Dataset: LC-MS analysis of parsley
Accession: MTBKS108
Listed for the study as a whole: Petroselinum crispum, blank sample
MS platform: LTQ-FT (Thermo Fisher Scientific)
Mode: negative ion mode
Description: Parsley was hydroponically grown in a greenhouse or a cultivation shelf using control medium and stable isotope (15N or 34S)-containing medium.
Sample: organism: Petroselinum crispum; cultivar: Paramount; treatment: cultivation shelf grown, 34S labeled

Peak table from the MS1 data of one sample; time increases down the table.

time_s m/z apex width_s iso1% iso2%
3515 577.287 3.0e4 16 35 -
3522 676.270 2.7e4 18 31 -
3524 659.272 9.8e4 18 37 -
3526 327.218 3.6e4 20 20 -
3529 979.325 1.1e5 14 50 17
3529 933.319 7.1e4 14 46 20
3529 779.182 3.6e4 16 37 6
3531 755.371 5.3e4 9 36 7
3531 379.197 4.5e4 16 - -
3531 333.192 4.5e4 16 18 -
3536 689.208 4.9e4 18 36 7
3536 735.214 3.2e4 16 41 9
3538 755.385 3.0e4 9 37 -
3543 599.271 2.8e4 22 37 -
3543 857.251 2.3e4 20 - -
3549 641.262 3.6e4 18 44 -
3549 577.287 2.3e4 18 25 -
3551 763.209 4.5e4 20 42 9
3551 1201.417 4.3e4 18 73 28
3551 699.250 2.8e4 36 33 10
3556 1017.441 4.3e4 14 47 13
3558 327.218 1.1e5 17 15 -
3558 1173.311 2.6e4 41 62 26
3567 981.305 8.0e4 14 51 16
3577 765.224 4.0e4 22 41 9
3589 1029.268 5.9e4 87 48 18
3592 925.480 3.4e4 17 55 13
3608 759.308 2.4e4 17 35 -
3611 659.272 4.4e4 28 36 9
3611 1201.418 3.5e4 19 67 -
3613 706.273 8.5e4 17 32 6
3613 679.254 4.5e4 19 37 31
3613 777.299 3.2e4 19 40 -
3625 1047.483 2.4e4 16 55 19
3627 627.246 3.5e4 19 31 7
3634 807.402 1.1e5 12 38 9
3634 405.213 9.6e4 17 18 2
3634 359.207 6.3e4 17 20 -
3634 403.197 3.1e4 15 - -
3657 1035.335 5.4e4 18 52 20
3665 933.339 3.7e4 20 49 14
3682 399.149 3.3e4 20 16 -
3682 809.381 3.2e4 15 42 11
3690 523.219 2.3e4 17 30 -
3692 793.437 4.4e4 15 43 11
3692 839.443 2.8e4 15 43 12
3692 579.244 2.2e4 17 29 -
3704 557.260 6.0e4 16 28 4
3718 579.244 3.4e4 17 27 3
3723 513.140 4.0e4 32 - -
3753 855.386 2.4e4 15 36 10
3758 643.260 8.3e4 15 27 5
3789 1034.491 3.0e4 23 54 17
3799 485.150 4.3e4 25 20 -
3830 363.181 9.4e4 20 20 2
3830 703.166 2.6e4 28 34 12
3843 1004.480 3.5e4 33 59 17
3873 559.276 3.2e4 18 26 -
3904 647.328 1.1e5 15 31 5
3906 703.166 2.5e4 46 - -
3909 809.230 2.9e4 18 39 9
3919 775.245 3.1e4 20 44 7
3919 559.276 2.3e4 18 31 -
3922 657.256 2.2e4 26 37 8
3963 311.039 3.7e4 30 14 -
3970 859.281 7.3e4 18 45 13
3978 693.333 6.1e4 15 32 9
3986 703.166 2.5e4 18 36 10
4001 803.406 2.3e4 39 38 12
4027 883.417 3.9e4 16 42 11
4167 613.322 2.5e4 53 37 7
4202 923.313 2.9e4 32 58 17
4276 923.312 7.2e4 18 54 16
4296 711.336 4.6e4 17 35 30
4298 738.355 3.8e4 17 29 8
4362 251.071 2.4e4 12 - -
4365 521.253 1.0e5 20 24 26
4365 531.270 2.8e4 14 - -
4367 249.186 2.3e4 14 23 -
4369 252.075 4.1e4 6 - -
4377 251.069 4.5e4 11 - -
4380 675.360 2.9e4 20 40 -
4382 507.296 3.1e4 19 27 -
4387 964.838 2.7e4 33 - -
4387 962.255 2.7e4 37 - -
4387 517.719 2.6e4 37 - -
4387 562.956 2.3e4 37 - -
4389 1060.219 8.1e4 18 66 26
4389 854.145 3.0e4 20 65 23
4391 843.105 2.6e4 35 45 27
4397 251.068 5.0e4 15 - -
4419 251.071 9.9e4 20 - -
4426 474.262 4.9e4 18 23 -
4460 681.297 2.2e4 18 27 6
4470 697.228 5.4e4 18 37 8
4503 905.302 2.8e4 35 50 19
4506 639.246 5.3e4 17 34 5
4506 309.207 3.8e4 17 17 -
4515 641.354 2.7e4 60 - -
4550 677.375 7.5e4 18 32 7
